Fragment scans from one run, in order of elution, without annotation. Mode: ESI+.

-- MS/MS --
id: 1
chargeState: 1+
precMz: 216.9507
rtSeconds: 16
#m/z	int
157.0261	100
158.0292	12
84.9599	8
216.9508	3
102.9703	3

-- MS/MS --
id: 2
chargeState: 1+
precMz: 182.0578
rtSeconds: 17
#m/z	int
182.0579	100
159.0135	23
155.9746	8
113.9638	7
72.9374	5
116.9663	5
159.9693	5
177.9561	4
131.9742	4
130.9816	4
176.9804	3
102.9482	2
141.9591	2
123.0424	2
90.9477	1
84.9597	1
148.9774	1
110.0576	1
156.9980	1
158.0169	1
100.1118	1
89.0592	1

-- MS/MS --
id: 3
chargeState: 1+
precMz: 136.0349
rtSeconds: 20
#m/z	int
122.0192	100
113.0188	41
136.0349	30
99.0033	13
97.0076	11
91.0542	6

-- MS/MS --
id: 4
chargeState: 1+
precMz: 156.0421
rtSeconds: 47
#m/z	int
113.9637	100
156.0421	90
72.9374	68
131.9743	56
90.9477	35
74.0967	14
108.9582	12
115.9639	9
132.9770	9
114.9655	8
130.0625	8
132.9585	7

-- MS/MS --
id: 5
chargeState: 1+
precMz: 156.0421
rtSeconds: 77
#m/z	int
113.9637	100
156.0421	92
131.9742	66
72.9374	59
90.9477	35
74.0967	16
130.0627	13
115.9642	12
132.9585	11
108.9584	10
132.9753	8
133.9742	8

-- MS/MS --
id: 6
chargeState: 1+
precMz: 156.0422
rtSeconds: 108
#m/z	int
156.0423	100
113.9637	84
72.9374	58
131.9743	42
90.9479	34
74.0968	14
108.9584	10
130.0631	9
115.9638	8
132.9588	5
114.9645	4
132.9751	4
74.9379	3
133.9744	3
142.9671	3
73.9377	3

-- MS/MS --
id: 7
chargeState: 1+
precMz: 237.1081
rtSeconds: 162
#m/z	int
219.0953	100
237.1080	78
165.0483	25
164.0399	23
230.8849	6
213.9213	6

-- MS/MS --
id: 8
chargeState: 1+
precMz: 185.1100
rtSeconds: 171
#m/z	int
84.9598	100
162.0073	34
102.9703	30
120.9808	12
143.9969	12

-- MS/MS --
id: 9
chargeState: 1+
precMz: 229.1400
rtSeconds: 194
#m/z	int
229.1411	100
63.0710	2

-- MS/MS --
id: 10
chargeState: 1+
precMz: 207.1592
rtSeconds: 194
#m/z	int
84.9598	100
165.0482	52
143.9967	31
102.9703	30
89.0596	25
149.0597	21
120.9807	10
163.0315	6
82.9863	5
79.9365	4

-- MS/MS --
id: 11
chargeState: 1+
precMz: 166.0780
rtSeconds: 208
#m/z	int
84.9598	100
102.9703	29
166.0776	28
142.9669	24
120.9808	17
143.9965	6
138.9913	3

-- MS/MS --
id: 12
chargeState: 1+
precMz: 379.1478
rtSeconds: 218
#m/z	int
263.0999	100
161.0322	55
379.1464	43
264.1021	4

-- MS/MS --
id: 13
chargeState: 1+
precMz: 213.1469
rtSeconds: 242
#m/z	int
213.1450	100
88.0757	18
149.9401	16
141.0003	8
158.0269	5
84.9599	4
134.9404	3

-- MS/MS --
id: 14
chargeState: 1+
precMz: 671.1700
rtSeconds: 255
#m/z	int
355.0853	100
337.0742	58
373.0956	31
635.1953	12
356.0887	9
319.0634	9
251.0225	8
391.0622	6
247.0273	6
325.0746	5
338.0782	5
223.0278	4
265.0386	3

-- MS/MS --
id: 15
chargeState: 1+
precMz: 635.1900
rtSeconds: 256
#m/z	int
355.0855	100
337.0744	75
373.0959	31
486.1350	14
346.0800	11
319.0640	11
251.0226	9
247.0276	9
356.0890	8
325.0746	7
338.0781	7
223.0279	7
635.1986	5
233.0126	4
265.0373	4

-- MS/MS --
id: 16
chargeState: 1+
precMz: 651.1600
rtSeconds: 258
#m/z	int
353.0471	100
371.0575	52
263.0001	37
354.0507	12
220.9901	12
335.0372	10
370.0519	7
239.0000	7
264.0039	5
372.0598	5

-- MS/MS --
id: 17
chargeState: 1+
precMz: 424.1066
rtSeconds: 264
#m/z	int
355.0859	100
337.0744	60
383.0798	43
373.0948	33
401.0900	17
319.0635	8
356.0902	8
251.0241	6
247.0272	5
325.0724	5
384.0822	4
373.0531	4
111.8825	4
374.1068	4
304.1785	3

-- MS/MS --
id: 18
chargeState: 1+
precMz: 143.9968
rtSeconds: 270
#m/z	int
122.0192	100
88.0232	49
84.9598	47
79.0181	41
102.9702	14
121.9661	14
120.0235	9
120.9807	9
97.0076	8
56.9652	8
97.0284	4
70.0128	4
134.0124	3

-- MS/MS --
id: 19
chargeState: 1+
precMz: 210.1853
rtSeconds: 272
#m/z	int
210.1856	100
186.9654	18
187.0517	10
178.0464	10
126.0911	7
56.9653	4
84.9598	4
89.9530	4
59.9802	3

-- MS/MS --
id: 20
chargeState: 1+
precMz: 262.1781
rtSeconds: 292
#m/z	int
262.1781	100
84.9597	28
189.1978	6
64.9775	5
51.0188	4

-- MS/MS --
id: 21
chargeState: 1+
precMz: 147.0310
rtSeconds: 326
#m/z	int
124.0150	100
123.9645	71
142.0254	16
64.9278	15
122.0195	12
147.0308	6
105.9538	3

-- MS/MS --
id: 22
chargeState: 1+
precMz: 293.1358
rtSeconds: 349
#m/z	int
293.1360	100
251.9019	7
122.8942	6

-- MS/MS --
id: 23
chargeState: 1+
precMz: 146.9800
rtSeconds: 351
#m/z	int
124.0150	100
123.9644	93
142.0254	18
64.9276	14
122.0195	10
105.9538	7
97.0076	3

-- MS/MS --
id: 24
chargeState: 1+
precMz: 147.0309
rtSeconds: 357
#m/z	int
124.0151	100
123.9645	92
142.0256	20
64.9277	15
105.9540	7
122.0190	6
147.0315	3

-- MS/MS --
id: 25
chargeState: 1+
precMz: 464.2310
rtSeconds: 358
#m/z	int
160.0394	100
182.0940	69
140.0473	68
230.1173	39
235.1214	26
98.0002	21
193.0741	18
96.0808	4
249.3024	3
64.0590	3

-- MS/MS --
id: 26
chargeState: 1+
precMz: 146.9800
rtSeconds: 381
#m/z	int
123.9644	100
124.0150	83
142.0257	14
64.9276	14
105.9537	9
122.0191	7

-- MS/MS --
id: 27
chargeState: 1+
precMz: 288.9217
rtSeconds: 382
#m/z	int
90.9767	100
220.9351	29
242.9072	25
74.0250	4
52.9568	4

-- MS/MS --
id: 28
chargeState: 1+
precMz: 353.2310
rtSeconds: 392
#m/z	int
353.2310	100
114.0913	12
324.3231	9
100.0758	8
83.9130	7
80.9478	7
333.1080	6
203.9305	6

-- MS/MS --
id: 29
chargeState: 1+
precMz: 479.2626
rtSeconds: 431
#m/z	int
479.2633	100
156.0549	55
189.0521	36
350.1520	25
157.0628	11
367.1370	11
205.0291	9
189.9049	7
320.8497	6
147.1661	5

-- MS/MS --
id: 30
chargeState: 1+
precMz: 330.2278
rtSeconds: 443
#m/z	int
171.0141	100
239.1132	32
155.0192	19
307.2116	17
153.0037	11
221.1018	3

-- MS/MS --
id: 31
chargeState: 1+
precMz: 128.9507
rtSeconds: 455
#m/z	int
86.0065	100
111.9683	28
85.0069	27
95.0116	20
55.9350	19
128.9507	17
112.9666	16
72.9374	8
98.0138	8
94.0122	7
59.9307	5
124.9533	4
88.9524	4
90.9476	4

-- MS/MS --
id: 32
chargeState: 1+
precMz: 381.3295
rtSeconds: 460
#m/z	int
381.3295	100
129.0479	20
145.0429	16
230.0935	3
224.1446	3
137.9732	3

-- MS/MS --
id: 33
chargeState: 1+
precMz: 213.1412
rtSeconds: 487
#m/z	int
149.9404	100
213.1416	25
131.9297	23
167.9509	10
148.9434	10
88.0756	9
90.9033	8
148.9692	7
172.9566	6
129.0477	6
145.0428	4
121.9569	4
195.1306	4
141.0006	3

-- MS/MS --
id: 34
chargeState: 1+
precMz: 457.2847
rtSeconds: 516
#m/z	int
401.2238	100
457.2799	41
345.1612	41
289.0985	12
346.1652	8
402.2263	8
388.7802	6
172.1183	6
280.7248	6
245.1428	5
130.9329	5
136.8228	5
95.8576	5

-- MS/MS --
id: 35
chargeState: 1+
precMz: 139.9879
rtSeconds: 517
#m/z	int
116.9720	100
57.9353	19
74.0967	9
98.9614	5
72.9374	4
139.9878	4

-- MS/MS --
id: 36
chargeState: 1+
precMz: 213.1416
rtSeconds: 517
#m/z	int
149.9405	100
213.1421	39
131.9298	27
145.0429	18
167.9512	15
129.0476	12
90.9033	10
195.1313	5
148.9436	4
88.0757	4
172.9564	4
141.0008	4
139.9677	3

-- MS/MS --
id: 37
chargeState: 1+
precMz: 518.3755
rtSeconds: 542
#m/z	int
361.1941	100
417.2567	41
305.1303	31
473.3185	21
249.0669	11
474.3211	6
176.0413	6
51.0354	5
57.0704	5
55.9845	4

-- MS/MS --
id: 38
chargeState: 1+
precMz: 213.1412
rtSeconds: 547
#m/z	int
149.9404	100
213.1417	29
131.9298	24
145.0428	11
88.0760	9
90.9032	9
195.1318	9
167.9505	8
129.0482	7
172.9572	4

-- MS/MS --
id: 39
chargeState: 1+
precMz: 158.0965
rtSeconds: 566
#m/z	int
158.0966	100
117.9597	18
102.0913	13
135.9700	7
118.9227	3
119.1440	3
63.8962	3

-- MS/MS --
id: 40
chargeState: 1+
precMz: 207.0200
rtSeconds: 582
#m/z	int
115.9641	100
133.9747	51
184.0015	15
165.9908	6
156.9905	6
116.9724	5

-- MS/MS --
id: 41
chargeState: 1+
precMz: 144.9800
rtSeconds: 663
#m/z	int
121.9661	100
62.9295	20
103.9559	11
120.9648	9
116.9719	3

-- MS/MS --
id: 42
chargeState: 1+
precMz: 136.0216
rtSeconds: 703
#m/z	int
136.0217	100
109.0761	5
94.0652	3
79.9076	2
56.0300	2

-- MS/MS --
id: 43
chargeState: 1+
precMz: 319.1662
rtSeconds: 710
#m/z	int
319.1666	100
64.9778	14
90.9767	12
219.1370	2
239.7974	1
219.9337	1
80.8733	1

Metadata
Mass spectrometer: Q Exactive
Run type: standard
Method: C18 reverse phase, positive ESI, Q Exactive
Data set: ONR Primary Bile acids
Tags: GNPS, Metabolomics, Bile acids
Repository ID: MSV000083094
